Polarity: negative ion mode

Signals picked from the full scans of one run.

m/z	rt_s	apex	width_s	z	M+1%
146.933	855	1.1e1	4	-	-
145.933	856	1.3e1	5	-	-
137.009	856	1.6e1	7	-	-
125.929	857	3.5e1	9	-	-
274.788	857	9.6e0	4	-	-
172.865	858	1.6e1	5	-	-
793.456	858	1.8e1	4	-	-
486.285	858	1.6e1	3	-	-
169.874	858	1.5e1	10	-	-
173.865	859	1.1e1	7	-	-
136.897	859	2.6e1	4	-	-
1013.571	859	8.1e0	5	-	-
141.925	860	7.2e0	5	-	-
113.930	860	1.7e1	5	-	-
477.207	860	6.0e0	4	-	-
144.924	861	3.3e1	15	-	-
325.189	862	4.6e1	21	-	-
293.181	862	1.4e1	3	-	-
865.540	862	1.1e1	4	-	-
118.930	862	1.5e1	12	-	-
486.297	863	1.3e1	5	-	-
170.831	863	1.0e1	6	-	-
421.231	863	2.0e1	11	-	-
126.934	864	7.1e0	4	-	-
184.869	864	9.1e0	4	-	-
714.210	864	8.1e0	4	-	-
129.939	865	1.3e1	3	-	-
1013.575	865	1.0e1	4	-	-
290.791	865	7.6e0	5	-	-
155.867	865	7.5e0	5	-	-
485.284	865	3.8e1	9	-	-
447.264	866	1.7e1	3	-	-
102.952	866	1.7e1	5	-	-
865.527	866	1.5e1	3	-	-
118.901	866	9.1e0	7	-	-
175.876	866	7.1e0	2	-	-
136.896	866	2.9e1	5	-	-
283.780	866	8.9e0	5	-	-
114.935	867	1.7e1	9	-	-
125.875	867	1.2e1	8	-	-
